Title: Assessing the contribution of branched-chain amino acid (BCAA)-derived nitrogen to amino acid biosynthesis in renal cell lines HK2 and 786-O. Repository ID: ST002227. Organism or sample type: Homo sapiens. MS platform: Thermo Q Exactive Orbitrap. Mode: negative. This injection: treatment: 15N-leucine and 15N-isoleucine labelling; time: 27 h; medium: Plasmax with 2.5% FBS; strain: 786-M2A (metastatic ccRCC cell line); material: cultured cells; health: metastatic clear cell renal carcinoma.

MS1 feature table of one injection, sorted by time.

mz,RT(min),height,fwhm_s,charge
167.979,4.41,5.5e4,22,-
121.029,4.44,6.8e5,13,-
116.071,4.44,2.4e5,10,-
178.072,4.46,3.6e5,18,1
170.996,4.48,5.0e5,110,-
96.977,4.48,2.6e5,49,-
154.947,4.50,8.0e5,115,-
194.905,4.50,7.4e5,149,-
84.009,4.50,3.3e5,5,-
174.954,4.50,2.8e5,111,-
131.090,4.50,2.5e5,5,-
174.962,4.50,6.7e4,113,-
306.048,4.50,5.8e4,19,-
95.980,4.52,3.6e5,19,-
76.970,4.52,2.4e5,13,-
304.052,4.52,2.2e5,37,-
215.066,4.52,1.1e5,41,-
146.966,4.54,6.2e5,44,-
171.076,4.54,1.8e5,41,-
164.035,4.54,1.6e5,120,-
170.079,4.54,1.0e5,26,-
214.070,4.54,9.3e4,52,-
216.062,4.54,7.2e4,20,-
283.163,4.54,7.2e4,15,-
267.073,4.56,7.6e4,17,-
121.029,4.58,6.8e5,12,-
312.011,4.65,6.3e4,79,-
95.980,4.69,3.2e5,5,-
302.117,4.69,7.6e4,21,-
301.120,4.71,6.4e4,15,-
322.008,4.73,1.9e5,19,1
232.026,4.73,7.4e4,17,-
233.021,4.78,1.1e5,17,-
121.050,4.78,1.1e5,15,-
319.076,4.78,7.7e4,12,-
158.022,4.78,5.8e4,26,-
116.928,4.80,5.4e5,17,-
157.025,4.80,1.9e5,28,-
188.036,4.80,1.4e5,18,-
113.035,4.80,1.2e5,32,-
411.089,4.80,5.7e4,92,-
121.029,4.82,6.2e5,8,-
183.082,4.84,1.8e5,5,-
94.993,4.84,6.0e4,13,-
272.883,4.86,1.8e5,137,-
100.040,4.86,6.6e4,118,-
105.936,4.91,6.5e5,14,-
103.999,4.91,4.6e5,9,-
85.029,4.91,3.1e5,46,-
107.934,4.93,2.8e5,9,-
172.142,4.93,6.9e4,216,-
121.029,4.95,6.4e5,15,-
125.900,4.97,2.7e5,28,-
107.934,4.99,2.9e5,25,-
183.015,5.01,1.0e5,128,-
542.956,5.01,6.4e4,28,-
151.026,5.03,8.2e5,22,1
90.971,5.03,2.5e5,8,-
579.082,5.03,8.2e4,17,-
203.072,5.03,7.4e4,24,-
283.078,5.06,2.1e5,37,-
377.047,5.06,1.9e5,18,-
473.118,5.06,1.0e5,19,1
215.023,5.06,8.8e4,23,-
265.056,5.08,2.8e5,24,1
429.154,5.08,2.3e5,15,1
288.060,5.08,1.8e5,23,1
116.050,5.08,1.8e5,18,-
204.079,5.08,8.0e4,18,-
407.172,5.08,7.1e4,10,-
222.098,5.10,1.2e5,19,-
451.136,5.10,1.1e5,17,1
285.093,5.10,9.6e4,18,-
225.064,5.12,8.4e5,23,1
125.900,5.12,2.7e5,27,-
89.024,5.12,2.7e5,15,-
331.028,5.12,2.5e5,25,-
76.970,5.12,2.3e5,13,-
149.045,5.12,1.1e5,32,-
513.110,5.12,7.6e4,15,-
292.891,5.12,7.2e4,111,-
105.936,5.14,6.4e5,24,-
103.999,5.14,4.2e5,10,-
436.992,5.14,1.4e5,32,1
219.186,5.14,9.9e4,203,-
120.045,5.14,6.7e4,154,-
93.019,5.16,1.2e5,185,-
180.033,5.16,1.1e5,20,-
84.009,5.18,3.5e5,10,-
85.029,5.18,2.9e5,13,-
105.019,5.18,2.1e5,10,-
371.021,5.18,1.6e5,29,-
476.985,5.18,7.5e4,31,-
173.957,5.22,4.1e5,114,-
80.917,5.22,1.8e5,72,-
146.966,5.27,4.4e5,15,-
194.082,5.27,8.9e4,217,-
138.019,5.29,5.2e5,34,-
105.019,5.29,2.7e5,31,-
78.919,5.29,1.6e5,52,-
260.128,5.29,8.6e4,128,-
76.970,5.31,2.5e5,11,-
117.068,5.31,1.3e5,6,-
242.078,5.31,5.8e4,22,-
194.939,5.33,5.7e4,40,-
116.928,5.35,4.7e5,22,-
167.057,5.35,1.0e5,206,-
121.029,5.37,6.5e5,17,-
146.966,5.37,4.7e5,22,-
95.980,5.37,3.4e5,57,-
80.917,5.41,5.0e5,9,-
105.936,5.41,4.9e5,9,-
78.919,5.41,4.3e5,8,-
76.970,5.41,2.6e5,18,-
129.092,5.44,5.9e5,14,-
90.971,5.46,2.4e5,22,-
140.919,5.48,4.1e5,10,-
96.977,5.48,2.5e5,27,-
140.978,5.48,9.8e4,192,-
160.849,5.48,9.4e4,27,-
312.914,5.48,8.5e4,37,-
78.919,5.50,6.1e5,6,-
117.069,5.50,2.2e5,13,-
243.062,5.50,2.2e5,19,1
220.766,5.50,2.1e5,24,-
125.900,5.50,1.5e5,9,-
400.867,5.50,1.0e5,33,-
128.010,5.50,5.6e4,23,-
224.762,5.52,4.0e5,23,-
144.975,5.52,3.0e5,112,-
90.971,5.52,2.5e5,12,-
255.881,5.52,9.2e4,24,-
268.924,5.52,5.7e4,36,-
222.764,5.54,4.7e5,22,-
146.082,5.54,8.1e4,22,-
158.851,5.54,7.0e4,24,-
254.881,5.57,8.6e5,33,-
249.781,5.57,2.1e5,19,-
92.021,5.57,1.8e5,83,-
410.836,5.57,5.6e4,22,-
167.851,5.59,9.1e5,21,-
252.884,5.59,8.0e5,37,-
78.919,5.59,7.5e5,6,-
116.928,5.59,4.4e5,26,-
171.847,5.59,4.2e5,21,-
330.861,5.59,4.0e5,29,1
105.936,5.59,3.9e5,10,-
258.782,5.59,2.1e5,20,-
247.783,5.59,1.2e5,22,-
256.784,5.59,1.1e5,18,-
251.780,5.59,1.0e5,23,-
206.949,5.59,9.9e4,188,-
94.993,5.59,5.5e4,6,-
80.917,5.61,9.1e5,23,-
121.029,5.61,6.6e5,13,-
85.029,5.61,2.9e5,9,-
302.006,5.61,2.3e5,24,-
334.896,5.61,1.6e5,36,-
260.980,5.61,1.4e5,17,-
258.982,5.61,1.4e5,17,-
260.780,5.61,1.3e5,18,-
256.878,5.61,6.5e4,24,-
300.008,5.63,2.5e5,24,-
117.068,5.63,2.3e5,6,-
226.760,5.63,9.1e4,22,-
142.917,5.65,5.5e5,26,-
80.012,5.65,1.7e5,74,-
253.883,5.65,8.6e4,26,-
140.919,5.67,5.3e5,15,-
290.036,5.67,1.3e5,17,-
180.826,5.67,7.8e4,20,-
267.747,5.67,7.7e4,15,-
269.745,5.67,5.7e4,19,-
200.053,5.67,5.7e4,18,-
76.970,5.69,2.4e5,18,-
156.064,5.69,8.0e4,17,-
255.132,5.69,7.9e4,13,-
206.046,5.69,7.3e4,192,-
315.001,5.69,5.5e4,14,-
165.894,5.72,3.6e5,23,-
95.980,5.72,3.0e5,8,-
117.068,5.72,2.9e5,9,-
208.104,5.72,6.1e4,19,-
220.007,5.72,6.0e4,22,-
313.004,5.72,5.5e4,17,-
121.029,5.74,6.5e5,6,-
214.832,5.74,3.3e5,13,-
163.896,5.74,3.3e5,24,-
182.824,5.74,1.5e5,20,-
298.086,5.74,1.5e5,15,-
263.182,5.76,1.5e5,14,1
271.233,5.76,1.0e5,11,-
184.822,5.76,7.5e4,20,-
223.798,5.78,2.8e5,11,-
221.800,5.78,2.0e5,11,-
225.795,5.78,1.5e5,11,-
164.114,5.78,8.1e4,18,-
178.815,5.80,5.8e5,17,-
125.125,5.80,4.4e5,23,-
98.967,5.80,3.4e5,5,-
127.897,5.80,2.3e5,17,-
123.115,5.80,2.1e5,20,-
121.029,5.82,6.7e5,9,-
182.810,5.82,6.9e4,13,-
176.817,5.86,3.2e5,18,-
182.080,5.86,2.6e5,10,-
180.813,5.86,2.2e5,18,-
174.030,5.86,1.2e5,11,-
246.897,5.86,1.0e5,10,-
180.926,5.86,9.9e4,14,-
184.077,5.86,7.2e4,9,-
136.877,5.88,1.5e5,15,-
213.783,5.88,1.4e5,15,-
215.781,5.88,1.0e5,13,-
286.890,5.88,7.5e4,11,-
121.944,5.88,6.5e4,18,-
216.780,5.88,6.1e4,13,-
140.872,5.88,5.6e4,14,-
85.029,5.90,2.9e5,19,-
138.875,5.90,1.4e5,15,-
219.166,5.90,8.7e4,109,-
211.786,5.90,7.5e4,14,-
119.947,5.93,2.0e5,23,-
238.884,5.93,6.8e4,10,-
198.892,5.93,5.8e4,11,-
121.029,5.95,6.5e5,23,-
239.059,5.95,1.0e5,233,-
114.056,5.97,7.7e5,5,-
94.038,5.97,1.6e5,77,-
232.985,5.97,7.3e4,15,-
126.126,5.97,5.6e4,22,-
94.925,5.99,5.5e5,8,-
151.061,5.99,1.6e5,21,-
115.053,5.99,1.1e5,5,-
92.928,6.01,7.3e5,5,-
154.037,6.01,2.4e5,43,-
346.878,6.01,2.0e5,19,1
174.828,6.01,1.0e5,36,-
250.834,6.01,6.4e4,13,-
175.826,6.01,6.2e4,29,-
173.828,6.03,4.8e5,35,-
197.807,6.03,1.6e5,24,-
230.987,6.03,7.1e4,15,-
138.860,6.05,3.8e5,25,-
195.810,6.05,1.2e5,20,-
174.839,6.05,8.3e4,21,-
103.076,6.05,5.7e4,21,-
168.836,6.07,3.1e5,39,-
172.829,6.07,2.5e5,38,-
136.891,6.09,9.3e5,13,-
170.833,6.09,4.6e5,40,-
115.053,6.09,4.5e5,6,-
135.894,6.09,3.6e5,14,-
255.034,6.09,3.1e5,15,-
333.012,6.09,1.2e5,16,-
172.842,6.09,8.5e4,18,-
183.082,6.11,1.9e5,5,-
189.076,6.11,9.0e4,38,-
199.805,6.13,8.6e4,26,-
227.128,6.13,7.9e4,32,-
254.038,6.13,7.8e4,13,-
411.089,6.13,6.7e4,19,-
242.079,6.13,5.7e4,19,-
103.999,6.16,5.5e5,13,-
256.059,6.16,3.9e5,38,-
80.917,6.16,2.1e5,20,-
208.924,6.16,7.7e4,16,-
76.959,6.16,7.0e4,35,-
115.053,6.18,7.6e5,5,-
417.179,6.18,1.5e5,38,-
330.155,6.18,9.1e4,33,-
130.957,6.20,6.8e5,29,-
116.071,6.20,6.2e5,14,-
258.056,6.20,1.4e5,35,1
96.966,6.20,7.4e4,12,-
153.868,6.20,7.2e4,34,-
127.026,6.20,6.0e4,29,-
316.139,6.22,6.1e4,33,-
121.029,6.24,6.4e5,37,-
132.954,6.24,3.0e5,31,-
132.900,6.24,1.9e5,43,-
212.023,6.24,1.5e5,35,-
114.052,6.24,6.6e4,16,-
103.999,6.26,5.1e5,28,-
118.951,6.26,1.2e5,38,-
125.900,6.26,9.6e4,10,-
233.102,6.26,7.6e4,33,-
112.017,6.26,7.2e4,5,-
96.977,6.28,1.7e5,10,-
140.071,6.28,8.9e4,48,-
223.108,6.28,6.7e4,20,-
135.894,6.30,4.2e5,31,-
134.896,6.30,9.5e4,39,-
147.030,6.30,6.5e4,31,-
152.872,6.32,3.2e5,30,-
162.839,6.32,1.7e5,18,-
108.937,6.32,7.8e4,41,-
114.043,6.32,6.6e4,16,-
126.905,6.32,6.1e4,14,-
421.929,6.32,5.5e4,39,-
270.797,6.34,5.3e5,40,-
76.970,6.34,1.6e5,5,-
244.118,6.34,7.9e4,36,-
219.186,6.34,6.2e4,10,-
141.923,6.36,2.2e5,96,-
201.076,6.36,5.9e4,14,-
329.152,6.38,4.6e5,31,-
328.168,6.38,2.0e5,34,-
324.762,6.38,1.5e5,33,-
177.033,6.38,1.1e5,31,-
161.045,6.38,7.4e4,35,-
419.176,6.38,6.0e4,25,-
111.020,6.40,7.5e5,11,-
160.842,6.40,2.3e5,18,-
154.869,6.40,2.1e5,33,-
242.103,6.40,1.7e5,28,-
204.087,6.40,1.4e5,25,-
226.108,6.40,8.2e4,34,-
341.870,6.40,6.3e4,5,-
293.175,6.43,6.2e5,38,1
76.970,6.43,1.6e5,6,-
331.149,6.43,1.5e5,31,-
388.712,6.43,1.1e5,33,-
382.721,6.43,7.4e4,34,-
112.017,6.45,1.7e5,7,-
330.753,6.45,1.4e5,36,-
93.019,6.45,8.9e4,15,-
397.197,6.45,6.1e4,23,-
326.759,6.47,3.0e5,35,-
89.024,6.47,2.9e5,66,-
96.960,6.47,1.1e5,21,-
208.902,6.47,8.6e4,19,-
189.096,6.47,7.1e4,26,-
236.105,6.47,6.0e4,13,-
215.092,6.47,5.8e4,10,-
268.901,6.49,5.8e5,44,-
130.957,6.49,4.7e5,9,-
270.898,6.49,2.6e5,44,-
208.942,6.49,1.3e5,23,-
269.900,6.49,1.0e5,39,-
156.066,6.49,8.7e4,30,-
210.921,6.49,8.6e4,13,-
284.774,6.49,6.5e4,33,-
208.949,6.49,5.8e4,14,-
212.928,6.51,7.1e5,15,-
502.632,6.51,2.1e5,23,-
442.676,6.51,1.5e5,31,-
504.629,6.51,1.4e5,26,-
560.590,6.51,1.3e5,31,-
260.129,6.51,1.1e5,25,-
389.889,6.51,1.0e5,22,-
558.593,6.51,1.0e5,23,-
307.166,6.51,7.7e4,18,-
347.137,6.51,6.2e4,25,-
188.092,6.53,7.4e5,28,-
140.010,6.53,4.7e5,11,-
154.947,6.53,4.7e5,48,-
183.015,6.53,4.2e5,13,-
251.018,6.53,2.6e5,10,-
239.003,6.53,2.3e5,24,-
150.032,6.53,2.2e5,8,-
236.928,6.53,2.0e5,41,-
386.715,6.53,2.0e5,33,-
316.980,6.53,1.6e5,10,-
562.587,6.53,1.4e5,25,-
391.885,6.53,1.4e5,18,-
233.934,6.53,1.2e5,42,-
506.625,6.53,9.8e4,15,-
152.029,6.53,7.8e4,8,-
622.543,6.53,7.1e4,19,-
620.545,6.53,6.4e4,19,-
448.667,6.53,5.8e4,18,-
234.930,6.55,4.3e5,42,-
150.886,6.55,3.5e5,37,-
440.872,6.55,3.3e5,16,1
173.957,6.55,2.3e5,20,-
132.886,6.55,2.1e5,5,-
379.909,6.55,1.9e5,24,-
384.718,6.55,1.7e5,35,-
439.875,6.55,1.7e5,18,-
207.978,6.55,1.5e5,8,-
76.970,6.55,1.4e5,10,-
205.075,6.55,1.3e5,18,-
469.002,6.55,9.7e4,8,-
484.879,6.55,9.4e4,11,-
253.015,6.55,9.3e4,9,-
564.584,6.55,9.2e4,21,-
618.549,6.55,8.0e4,16,-
440.679,6.55,5.5e4,25,-
287.911,6.57,9.6e5,20,1
268.800,6.57,7.1e5,40,-
364.889,6.57,7.0e5,19,1
169.098,6.57,6.3e5,19,1
266.803,6.57,4.7e5,40,-
233.924,6.57,3.8e5,23,-
335.902,6.57,3.4e5,20,-
414.875,6.57,3.3e5,13,1
234.921,6.57,2.5e5,28,-
328.756,6.57,2.4e5,34,-
444.673,6.57,1.5e5,31,-
